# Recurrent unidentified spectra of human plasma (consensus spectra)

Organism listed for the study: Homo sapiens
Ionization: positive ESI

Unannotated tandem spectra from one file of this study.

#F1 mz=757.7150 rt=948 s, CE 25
m/z 70.0636/44.5 263.1378/100.0 264.1413/14.8 464.2130/11.8 527.7399/24.9 528.2413/14.7 577.2741/25.8 577.7758/16.6 655.3879/25.7 757.7144/38.5

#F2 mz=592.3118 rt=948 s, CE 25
m/z 84.0447/14.4 86.0968/81.1 102.0553/35.4 129.1025/14.5 131.1181/16.9 155.0816/30.0 173.0922/100.0 201.0872/55.9 215.1392/10.3 242.1500/15.2

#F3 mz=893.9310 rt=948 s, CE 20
m/z 70.0630/16.6 263.1372/56.8 731.8402/19.7 732.3419/15.4 762.8643/14.3 763.3656/11.7 808.8773/100.0 809.3788/96.9 809.8801/32.0 893.9303/94.1

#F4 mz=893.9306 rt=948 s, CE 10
m/z 808.8756/0.5 893.9300/100.0

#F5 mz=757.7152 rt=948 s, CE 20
m/z 70.0633/4.9 263.1376/26.7 264.1412/3.7 527.7399/8.6 528.2413/4.5 577.2742/16.2 577.7755/10.6 609.3344/3.7 655.3877/5.5 757.7144/100.0

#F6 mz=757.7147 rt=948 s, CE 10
m/z 757.7141/76.4 758.0483/100.0

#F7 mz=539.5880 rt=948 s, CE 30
m/z 70.0645/100.0 71.0678/3.6 110.0707/33.1 127.0860/16.3 155.0809/20.3 213.0866/7.4 263.1386/43.9 264.1422/5.7 310.1394/4.4 312.1552/2.6

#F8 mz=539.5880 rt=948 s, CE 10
m/z 263.1383/0.7 464.2135/1.1 488.2292/0.9 488.5642/0.6 539.5880/100.0

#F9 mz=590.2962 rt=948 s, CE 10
m/z 357.7157/8.7 371.7132/36.9 372.2149/13.8 420.2393/4.1 448.7504/6.6 539.5876/40.4 539.9220/37.4 540.2560/17.2 540.5894/4.3 590.2958/100.0

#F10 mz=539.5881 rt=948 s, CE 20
m/z 70.0641/41.1 110.0703/8.1 127.0857/5.4 155.0806/18.7 263.1384/41.2 464.2138/9.2 488.2297/38.1 488.5640/30.9 488.8982/12.5 539.5880/100.0

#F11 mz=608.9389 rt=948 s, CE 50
m/z 70.0640/100.0 83.0593/4.2 86.0954/11.0 110.0703/61.4 127.0855/4.9 136.0746/4.2 143.1168/5.5 155.0804/4.1 263.1382/6.8 301.1452/9.0

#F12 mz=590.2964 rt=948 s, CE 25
m/z 70.0643/100.0 86.0956/64.9 155.0807/33.3 263.1384/92.4 357.7159/52.9 488.2295/52.2 488.5640/40.0 539.5879/69.2 539.9220/64.7 540.2562/28.1

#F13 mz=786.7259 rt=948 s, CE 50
m/z 70.0632/100.0 72.0788/4.7 86.0945/8.5 110.0694/44.8 127.0847/4.9 155.0797/6.8 213.0854/5.5 263.1376/7.9 310.1382/7.5 331.1711/5.8

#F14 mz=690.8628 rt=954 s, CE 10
m/z 690.8625/41.1 691.0294/87.5 691.1965/100.0

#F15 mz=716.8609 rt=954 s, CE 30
m/z 70.0648/74.1 72.0804/34.4 110.0709/100.0 186.1234/35.5 225.0980/6.5 263.1386/77.9 264.1423/10.7 310.1396/7.2 333.1667/7.4 351.1771/6.6

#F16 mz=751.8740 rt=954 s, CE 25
m/z 84.0446/16.1 101.0711/22.4 102.0551/38.1 150.0584/40.4 187.0714/34.9 215.1391/43.8 261.0904/100.0 279.1009/33.3 316.1138/24.2 353.1820/21.0

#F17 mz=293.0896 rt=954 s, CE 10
m/z 292.1975/1.0 292.2254/1.2 293.0896/100.0 293.1353/2.4 293.1606/1.2 293.2100/4.3 293.2466/0.9

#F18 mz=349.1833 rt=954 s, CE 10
m/z 309.0543/0.6 326.0915/1.2 327.0652/0.7 349.1830/100.0

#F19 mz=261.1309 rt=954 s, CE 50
m/z 55.9341/85.4 56.9645/73.9 84.9594/100.0 93.0570/30.2 102.9700/21.1 111.8916/24.5 129.9022/43.8 147.9128/33.4 165.9234/36.5 261.1307/21.7

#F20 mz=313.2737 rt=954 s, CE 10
m/z 230.8897/1.2 248.9005/2.1 313.2735/100.0

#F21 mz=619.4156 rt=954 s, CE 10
m/z 618.6177/0.9 619.4150/100.0

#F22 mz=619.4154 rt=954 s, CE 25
m/z 264.2684/0.7 619.4150/100.0

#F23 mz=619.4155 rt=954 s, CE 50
m/z 180.0867/1.0 193.0945/1.6 235.1415/1.1 264.2681/0.9 320.1943/1.7 376.2204/1.8 419.2632/0.9 475.3252/1.1 492.3520/2.1 619.4150/100.0

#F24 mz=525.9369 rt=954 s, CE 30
m/z 70.0655/100.0 84.0447/38.6 84.0811/14.8 86.0967/81.7 102.0553/63.8 155.0817/18.7 173.0923/68.8 183.1494/13.2 201.0872/47.7 437.1814/11.4

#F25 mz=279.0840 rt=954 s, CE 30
m/z 56.9639/36.0 80.9471/50.1 149.0228/100.0 207.0536/26.0 210.9215/20.2 233.0694/23.4 237.9081/50.9 251.0589/29.5 255.8814/23.3 261.0733/35.1

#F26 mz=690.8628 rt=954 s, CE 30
m/z 84.0446/21.0 84.0810/16.9 86.0967/93.7 102.0551/40.8 110.0715/16.6 129.1024/28.5 131.1180/15.8 155.0816/30.0 173.0922/100.0 201.0871/70.5

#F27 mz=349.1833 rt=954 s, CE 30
m/z 349.1831/100.0

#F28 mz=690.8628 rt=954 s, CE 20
m/z 86.0965/10.6 173.0922/47.6 201.0872/57.0 314.1711/6.5 657.3413/7.6 657.5093/7.8 680.5301/9.4 688.1942/10.7 688.3614/5.5 690.8629/100.0

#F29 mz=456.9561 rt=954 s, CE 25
m/z 70.0634/51.4 110.0697/100.0 263.1381/60.4 264.1416/8.7 337.1377/24.0 364.8305/13.6 365.1648/8.2 372.1980/9.8 374.1621/11.8 456.9556/34.1

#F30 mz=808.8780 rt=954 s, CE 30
m/z 70.0629/87.1 110.0691/54.0 127.0845/14.4 155.0794/43.6 263.1373/100.0 264.1411/10.8 310.1381/16.9 400.1967/8.6 418.2070/18.4 464.2127/11.6

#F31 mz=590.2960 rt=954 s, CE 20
m/z 70.0629/9.1 86.0942/13.2 357.7152/22.0 371.7128/13.0 488.2293/18.5 488.5635/14.1 539.5875/100.0 539.9217/88.9 540.2560/46.5 540.5903/14.3

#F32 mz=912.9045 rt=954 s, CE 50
m/z 70.0611/100.0 86.0925/8.5 110.0674/77.7 127.0828/6.4 155.0778/9.7 263.1359/7.0 404.1578/10.0 492.2083/6.4 574.2645/9.8 600.2810/7.5

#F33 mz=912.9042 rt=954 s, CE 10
m/z 178.2284/0.8 912.9032/100.0

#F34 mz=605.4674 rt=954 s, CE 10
m/z 597.4599/2.1 603.6078/1.5 605.4679/100.0

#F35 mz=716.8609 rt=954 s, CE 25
m/z 70.0647/42.6 72.0803/25.2 110.0708/58.0 186.1233/44.6 263.1386/100.0 264.1422/13.3 333.1665/8.8 351.1771/12.0 421.7006/7.8 577.2752/8.7

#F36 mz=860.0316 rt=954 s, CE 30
m/z 70.0647/74.2 72.0803/25.0 84.0439/8.0 110.0708/98.1 136.0752/29.2 186.1232/25.7 263.1385/100.0 264.1421/14.3 333.1665/7.2 351.1769/8.8

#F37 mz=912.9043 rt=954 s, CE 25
m/z 110.0675/29.2 263.1358/94.0 400.1952/36.2 767.8401/34.7 768.3414/30.2 781.8373/67.9 782.3392/51.6 827.8509/56.0 828.3523/45.9 912.9037/100.0

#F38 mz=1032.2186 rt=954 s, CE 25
m/z 84.0445/31.8 88.0394/9.8 101.0710/21.7 129.1022/12.8 133.0608/20.9 136.0757/100.0 223.1077/10.0 244.0928/18.2 300.6768/34.0 301.1781/10.0

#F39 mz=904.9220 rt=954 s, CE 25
m/z 110.0674/63.1 263.1358/100.0 400.1951/37.6 705.3256/31.1 759.8572/34.9 773.8547/59.6 774.3561/48.4 819.8680/48.0 820.3696/39.6 904.9210/95.4

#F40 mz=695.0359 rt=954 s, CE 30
m/z 70.0626/80.5 86.0939/71.0 129.0999/22.3 155.0792/33.5 379.6756/23.8 459.7182/100.0 460.2197/47.4 510.2298/29.1 536.7557/51.7 537.2571/27.1

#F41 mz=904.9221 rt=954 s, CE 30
m/z 70.0612/54.5 110.0675/100.0 155.0779/15.8 263.1358/89.7 382.1847/18.3 400.1952/16.2 588.2745/20.2 623.7934/33.6 624.2948/19.8 674.8045/16.1

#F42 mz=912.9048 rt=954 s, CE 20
m/z 263.1359/6.9 400.1953/5.8 464.2119/2.6 781.8377/12.2 782.3392/8.4 827.8512/8.6 828.3517/7.3 903.9003/3.1 904.3982/3.7 912.9034/100.0

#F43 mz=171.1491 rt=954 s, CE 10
m/z 72.0440/1.3 88.9523/1.8 89.0706/8.1 129.9790/0.9 130.9663/3.3 147.9897/1.2 148.0183/0.9 148.9769/12.9 166.9875/1.1 171.1491/100.0

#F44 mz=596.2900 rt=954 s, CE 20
m/z 70.0640/10.8 143.1169/16.9 171.1118/6.3 263.1382/10.6 488.2295/11.9 488.5638/9.8 539.5877/100.0 539.9220/89.5 540.2562/37.8 540.5905/10.2

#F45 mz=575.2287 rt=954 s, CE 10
m/z 574.2959/1.3 575.0594/0.7 575.2281/100.0 575.5016/0.6

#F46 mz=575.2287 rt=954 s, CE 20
m/z 103.0391/0.8 575.2282/100.0

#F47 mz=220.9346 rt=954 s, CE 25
m/z 56.9647/26.0 90.9765/73.4 114.9714/46.0 116.0018/26.6 134.0124/43.7 174.9849/36.6 175.0277/31.9 179.0703/100.0 193.0859/46.8 198.0009/29.4

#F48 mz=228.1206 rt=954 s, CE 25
m/z 84.9599/9.9 91.9558/5.7 113.1075/17.1 114.9716/12.8 119.9753/14.0 141.1023/10.6 163.0028/9.7 163.9403/11.9 181.9509/16.1 228.1210/100.0

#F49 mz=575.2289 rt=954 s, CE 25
m/z 103.0391/1.7 517.2233/0.6 575.2283/100.0

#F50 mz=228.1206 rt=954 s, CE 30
m/z 55.9346/25.4 84.9599/53.9 91.9557/25.9 113.1074/65.8 114.9716/41.0 119.9753/45.6 141.1023/41.7 163.9403/21.9 181.9509/34.1 228.1215/100.0

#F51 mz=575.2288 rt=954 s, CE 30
m/z 103.0391/2.0 451.1294/0.5 517.2229/3.5 531.0625/0.5 549.0713/0.6 575.2282/100.0

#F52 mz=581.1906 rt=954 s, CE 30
m/z 232.9967/29.3 279.0022/27.7 433.1529/54.6 437.1846/37.7 447.1688/42.3 451.1635/30.7 465.1790/49.4 475.1635/47.8 493.1740/100.0 553.1946/24.6

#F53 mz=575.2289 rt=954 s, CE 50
m/z 239.0864/2.8 517.2228/100.0 518.2264/13.0 531.2387/3.1 575.2283/19.0

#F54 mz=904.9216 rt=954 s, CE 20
m/z 110.0672/2.8 263.1357/9.0 400.1952/6.9 759.8564/3.2 773.8545/15.1 774.3558/13.2 774.8564/4.3 819.8673/8.8 820.3688/7.3 904.9210/100.0

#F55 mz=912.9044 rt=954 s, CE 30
m/z 70.0609/69.1 110.0672/71.1 155.0777/18.2 263.1356/100.0 382.1844/21.6 400.1952/19.1 464.2115/16.4 631.7756/21.6 767.8400/17.8 768.3411/15.4

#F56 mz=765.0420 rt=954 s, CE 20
m/z 70.0621/1.6 263.1368/15.6 264.1399/2.2 570.7902/2.6 571.2923/1.6 677.6641/4.4 677.9979/4.4 678.3323/2.1 726.3649/2.1 765.0415/100.0

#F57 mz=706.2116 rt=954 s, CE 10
m/z 706.2126/38.3 706.3787/89.4 706.5455/100.0

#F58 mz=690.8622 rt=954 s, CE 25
m/z 86.0966/35.7 102.0551/16.7 129.1024/7.7 155.0815/20.7 173.0921/100.0 201.0871/91.6 202.0907/8.5 242.1500/9.3 314.1711/7.4 690.8624/9.5

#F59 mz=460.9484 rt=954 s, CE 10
m/z 143.1161/0.9 171.1107/0.7 352.1620/0.6 394.1565/1.1 396.8293/0.6 418.9231/0.7 420.8463/1.0 456.4477/0.7 456.6998/0.6 460.9486/100.0

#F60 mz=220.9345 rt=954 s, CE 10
m/z 90.9766/100.0 137.9874/33.8 139.0179/16.3 157.0283/34.7 176.9719/9.3 178.9768/9.9 179.0702/50.5 193.0861/13.3 198.0009/36.4 220.9344/10.6

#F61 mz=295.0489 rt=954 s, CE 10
m/z 231.8985/21.5 254.9142/18.2 254.9491/75.0 271.8467/19.8 271.9620/17.3 271.9998/54.1 272.9604/36.7 277.0384/22.7 290.0108/18.7 295.0488/100.0

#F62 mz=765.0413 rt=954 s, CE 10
m/z 765.0412/77.3 765.3753/100.0

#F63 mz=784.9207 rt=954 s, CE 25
m/z 166.0537/4.2 184.0736/13.9 239.1142/21.3 352.1983/12.2 360.1993/16.1 423.2351/8.7 780.6667/6.6 780.9183/3.9 781.1652/3.5 784.9205/100.0

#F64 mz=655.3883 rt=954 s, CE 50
m/z 60.0442/44.5 70.0649/76.4 84.0442/50.5 86.0962/33.6 101.0708/81.7 110.0710/39.6 115.0863/29.4 209.1030/26.4 227.1137/100.0 244.1402/44.6

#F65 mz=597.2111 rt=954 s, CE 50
m/z 70.0651/44.1 110.0712/15.9 275.0476/19.6 279.0814/10.6 319.0738/11.0 323.1077/14.3 367.1340/8.4 473.1968/10.2 499.2124/13.9 597.2101/100.0

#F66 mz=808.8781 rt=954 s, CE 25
m/z 70.0614/34.0 110.0678/22.7 155.0781/26.9 263.1361/100.0 418.2063/16.6 464.2121/19.5 677.8112/22.5 731.8403/30.8 732.3416/24.7 808.8776/47.1

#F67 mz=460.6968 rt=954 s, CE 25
m/z 70.0653/100.0 72.0809/25.1 86.0965/16.9 110.0714/64.7 143.1180/22.4 211.0922/5.5 225.0895/18.3 263.1391/43.8 264.1429/7.2 309.1324/11.8

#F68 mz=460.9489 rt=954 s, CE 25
m/z 70.0632/89.5 72.0789/46.4 86.0946/22.9 110.0695/72.4 143.1163/60.5 225.0883/27.4 263.1380/100.0 309.1311/18.0 345.1238/19.2 421.7007/15.9

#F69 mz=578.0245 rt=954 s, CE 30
m/z 70.0626/84.5 86.0940/28.4 110.0690/47.7 263.1374/100.0 264.1411/15.2 489.9015/16.1 490.2356/14.5 527.7407/15.5 528.2414/13.6 542.3049/15.1

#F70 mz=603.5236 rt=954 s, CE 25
m/z 70.0652/100.0 86.0965/75.4 110.0712/34.3 263.1390/98.3 357.7165/27.9 464.2144/29.2 557.5605/63.7 557.8942/41.6 558.2288/34.0 596.2712/48.7

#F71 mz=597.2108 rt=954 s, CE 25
m/z 70.0650/8.8 86.0961/0.9 110.0712/2.8 127.0863/1.3 143.1176/2.2 155.0811/2.2 263.1388/4.0 597.2099/100.0

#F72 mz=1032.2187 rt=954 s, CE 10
m/z 56.9773/3.2 303.9904/3.0 445.9533/3.2 510.3882/3.5 511.0449/3.4 540.9093/3.1 558.2785/9.6 719.2909/3.4 772.7829/3.1 1032.2228/100.0

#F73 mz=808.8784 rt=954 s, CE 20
m/z 70.0618/3.8 155.0785/4.4 263.1364/26.9 464.2123/7.2 563.2828/4.8 677.8111/13.9 678.3125/10.4 731.8401/12.1 732.3415/9.2 808.8774/100.0

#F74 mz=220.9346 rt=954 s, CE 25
m/z 56.9648/15.8 84.9599/19.4 90.9768/66.7 97.9915/28.5 114.9716/21.7 116.0021/63.1 134.0127/100.0 152.0230/11.7 174.9850/21.1 198.0010/24.2

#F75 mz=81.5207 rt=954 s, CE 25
m/z 54.0340/4.0 56.9649/100.0 79.0180/3.6

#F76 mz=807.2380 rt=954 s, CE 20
m/z 184.0727/3.2 295.0489/4.8 313.0595/5.4 471.1323/15.7 515.1221/100.0 516.1257/11.1 533.1329/28.1 534.1365/4.1 551.1431/4.6 587.0521/4.1

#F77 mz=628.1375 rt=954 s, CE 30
m/z 70.0655/22.5 86.0968/16.1 110.0716/15.9 167.0929/20.7 195.0879/29.0 222.0874/20.0 229.1549/13.2 239.1140/100.0 352.1978/26.0 360.1992/29.3

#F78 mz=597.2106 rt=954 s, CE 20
m/z 70.0654/3.7 110.0712/0.9 143.1180/2.0 155.0816/1.6 263.1390/2.8 597.2099/100.0

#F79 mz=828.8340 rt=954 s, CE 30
m/z 84.0450/16.8 84.0813/19.7 86.0970/88.5 102.0554/23.2 110.0717/24.2 129.1027/34.5 155.0820/18.5 173.0925/84.8 201.0874/100.0 242.1506/21.1

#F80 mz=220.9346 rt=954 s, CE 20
m/z 90.9763/100.0 114.9712/21.0 116.0017/21.6 134.0122/36.5 137.9873/15.7 174.9848/25.0 175.0277/19.7 179.0702/77.7 193.0860/41.6 198.0009/41.3

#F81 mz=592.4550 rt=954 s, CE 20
m/z 86.0965/13.3 102.0550/13.0 155.0815/20.8 173.0921/100.0 174.0954/8.1 201.0870/76.9 564.0136/7.4 590.1676/8.3 590.3107/8.4 592.4550/38.5

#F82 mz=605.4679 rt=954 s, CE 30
m/z 70.0655/11.5 84.0448/10.4 84.0812/31.4 86.0968/100.0 102.0553/16.5 110.0716/34.0 129.1026/71.2 132.1021/31.0 201.1235/14.4 247.1289/17.0

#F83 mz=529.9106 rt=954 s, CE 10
m/z 86.0967/100.0 132.1022/22.4 522.2832/8.6 524.5358/9.7 527.7859/9.5 527.9093/10.6 528.0339/19.3 528.1594/7.8 528.2871/11.8 529.9103/89.5

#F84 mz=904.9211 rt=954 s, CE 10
m/z 148.3654/1.1 148.3813/3.0 148.3954/1.8 148.4089/1.2 904.9212/100.0

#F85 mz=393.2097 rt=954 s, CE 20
m/z 80.9470/1.0 90.9757/0.6 149.0225/0.6 320.8300/1.3 324.8932/1.1 338.8409/1.0 393.2095/100.0

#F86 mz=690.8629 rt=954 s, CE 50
m/z 70.0653/55.7 84.0445/62.5 84.0809/52.1 86.0966/100.0 101.0711/17.1 102.0551/48.6 110.0714/89.5 129.1023/45.3 155.0816/14.5 173.0921/34.1

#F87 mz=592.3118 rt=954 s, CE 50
m/z 70.0653/58.1 84.0446/66.3 84.0810/48.6 86.0966/100.0 101.0711/14.5 102.0551/41.9 110.0714/72.8 129.1023/39.0 155.0816/10.5 173.0921/22.1

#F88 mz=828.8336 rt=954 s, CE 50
m/z 70.0653/55.5 84.0446/50.0 84.0810/50.6 86.0966/88.8 101.0711/19.2 102.0551/39.7 110.0714/100.0 129.1023/44.7 173.0922/37.7 201.0871/21.3

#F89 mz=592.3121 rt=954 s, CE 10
m/z 173.0920/4.3 201.0869/7.0 590.1675/1.5 592.3118/100.0

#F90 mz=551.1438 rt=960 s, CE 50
m/z 56.9641/15.7 197.0479/7.3 205.0530/3.4 207.0687/7.3 223.0635/6.8 225.0792/12.7 233.0479/14.9 251.0585/100.0 252.0620/6.3 269.0691/33.0

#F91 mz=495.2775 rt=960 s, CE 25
m/z 203.0698/1.1 495.2775/100.0

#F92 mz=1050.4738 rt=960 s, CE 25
m/z 120.0807/100.0 201.0869/39.0 261.1596/40.9 289.1506/55.1 302.0980/47.8 320.1239/35.1 403.1611/56.9 431.1565/67.3 489.2307/57.6 544.2401/33.3

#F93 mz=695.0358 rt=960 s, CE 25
m/z 70.0624/21.6 86.0938/29.4 129.0997/8.6 155.0791/10.5 459.7181/63.7 460.2195/28.7 510.2297/11.2 536.7555/100.0 537.2571/53.5 537.7584/16.0

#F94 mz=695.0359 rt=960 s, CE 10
m/z 459.7182/0.6 506.2993/3.8 506.8007/1.8 536.7554/9.7 537.2569/4.8 537.7579/1.5 695.0350/100.0

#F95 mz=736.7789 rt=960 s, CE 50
m/z 70.0638/41.4 72.0795/10.1 84.0795/69.1 86.0951/19.8 110.0700/68.2 120.0795/39.8 129.1010/100.0 136.0744/33.2 155.0803/9.4 255.1440/10.0

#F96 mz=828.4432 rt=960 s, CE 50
m/z 70.0624/77.6 72.0781/9.8 86.0937/13.9 110.0687/100.0 115.0840/7.2 120.0782/13.5 155.0790/16.7 209.1009/7.4 287.1482/26.8 310.1377/11.0

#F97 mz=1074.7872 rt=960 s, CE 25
m/z 110.0694/63.5 263.1373/100.0 264.1410/14.5 382.1855/23.8 400.1964/63.2 1009.5053/30.7 1009.7557/34.3 1010.0060/23.9 1010.2541/16.1 1074.7896/37.8

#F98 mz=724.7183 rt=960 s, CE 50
m/z 84.0447/50.7 84.0811/33.1 86.0968/16.0 90.0553/9.2 101.0713/19.6 102.0553/8.0 120.0811/100.0 129.1025/55.4 200.1032/16.9 201.0872/10.8

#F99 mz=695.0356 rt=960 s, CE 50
m/z 70.0624/100.0 72.0781/14.7 86.0938/40.7 110.0687/49.8 127.0841/13.6 129.0998/15.6 155.0791/15.6 213.0848/14.4 310.1378/10.7 350.1440/8.8

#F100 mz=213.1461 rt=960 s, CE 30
m/z 84.9594/77.2 88.9522/19.0 90.9029/20.7 90.9474/19.9 102.9699/23.3 131.9295/31.7 131.9740/27.5 149.9402/100.0 149.9608/16.8 149.9846/18.8

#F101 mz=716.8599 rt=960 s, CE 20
m/z 110.0698/12.1 186.1224/23.8 263.1378/60.7 577.2740/34.6 577.7755/23.0 681.6752/13.6 681.8429/12.9 714.1907/14.0 714.3577/12.0 716.8615/100.0

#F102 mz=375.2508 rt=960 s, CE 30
m/z 72.0792/2.5 80.9464/4.8 82.9433/1.5 90.9750/2.3 135.0015/1.6 232.9272/3.6 249.1088/1.8 250.9381/3.0 333.8518/2.1 375.2504/100.0

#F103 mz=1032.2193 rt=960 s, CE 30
m/z 84.0427/24.9 88.0375/8.7 101.0692/13.9 129.1005/11.0 133.0591/17.2 136.0740/100.0 137.0773/8.5 223.1062/8.9 244.0913/10.3 300.6754/12.5

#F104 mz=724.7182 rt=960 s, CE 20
m/z 84.0447/11.0 101.0712/29.3 120.0810/100.0 121.0844/8.7 200.1031/19.7 201.0871/20.9 218.1137/37.6 219.1131/7.2 276.1344/24.1 348.1553/10.7

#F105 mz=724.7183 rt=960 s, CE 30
m/z 84.0448/25.3 101.0713/29.9 120.0811/100.0 121.0844/7.7 129.1026/11.4 200.1032/24.7 200.1396/6.9 201.0873/24.1 218.1138/13.7 276.1345/10.9

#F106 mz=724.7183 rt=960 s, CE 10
m/z 120.0810/11.2 218.1137/36.5 276.1344/7.0 365.1819/10.5 695.0355/25.9 695.3697/27.9 695.7038/16.9 696.0386/6.7 719.0458/7.2 724.7180/100.0

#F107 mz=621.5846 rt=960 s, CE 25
m/z 70.0630/100.0 86.0944/11.8 155.0797/11.3 379.6762/6.6 459.7184/59.9 460.2200/26.2 460.7210/6.9 510.2300/15.0 536.7558/38.3 537.2573/19.3

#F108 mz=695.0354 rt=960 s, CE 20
m/z 86.0938/10.4 449.7574/5.5 459.7181/22.8 460.2195/10.8 492.3018/6.8 506.2998/13.9 506.8010/7.1 536.7555/100.0 537.2570/53.3 537.7582/15.7

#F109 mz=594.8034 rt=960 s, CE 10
m/z 86.0966/4.4 132.1021/9.7 166.0534/8.4 243.1339/3.8 259.0923/4.8 261.1444/8.6 390.1870/2.5 585.7981/8.1 586.2983/3.9 594.8029/100.0

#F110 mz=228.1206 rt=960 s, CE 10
m/z 114.9714/0.6 144.9920/0.9 163.0026/1.8 163.9401/0.8 163.9649/1.1 186.9562/6.3 186.9809/1.3 204.9332/1.1 204.9668/1.3 228.1207/100.0

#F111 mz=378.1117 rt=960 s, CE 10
m/z 336.1740/0.7 337.2049/0.6 354.9770/3.2 355.2158/1.0 378.1113/100.0

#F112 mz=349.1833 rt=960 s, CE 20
m/z 349.1831/100.0

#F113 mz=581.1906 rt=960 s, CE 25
m/z 232.9968/15.4 279.0022/27.5 433.1531/25.6 437.1847/17.0 447.1687/14.2 465.1791/20.3 475.1636/50.2 493.1741/100.0 494.1776/14.5 553.1954/45.5

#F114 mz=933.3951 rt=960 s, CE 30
m/z 86.0971/20.8 120.0813/100.0 187.0719/31.2 201.0876/14.1 233.1654/23.9 244.0933/26.4 261.1603/17.8 284.0881/20.3 302.0985/17.7 403.1615/13.5

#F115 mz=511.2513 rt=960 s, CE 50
m/z 163.0260/78.1 177.0416/21.3 181.0366/24.0 189.0418/32.4 207.0524/100.0 221.0680/21.7 233.0682/71.6 247.0837/17.2 251.0787/54.5 277.0946/28.9

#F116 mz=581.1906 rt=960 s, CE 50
m/z 56.9649/25.6 98.9754/20.6 116.9859/22.2 134.9965/22.7 144.9808/41.2 162.9913/100.0 341.1422/76.1 359.1527/76.8 377.1634/35.6 413.1846/25.8

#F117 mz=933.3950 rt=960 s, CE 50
m/z 84.0450/27.0 86.0971/21.4 88.0399/17.8 102.0556/19.3 115.0508/7.8 120.0814/100.0 127.0508/8.6 141.0665/12.7 169.0613/22.4 187.0719/12.7

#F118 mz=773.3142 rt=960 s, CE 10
m/z 175.1189/2.4 178.2285/1.2 445.2517/3.5 469.0963/1.2 574.2947/2.0 645.3316/2.4 724.3248/3.9 724.8266/2.8 773.3140/100.0
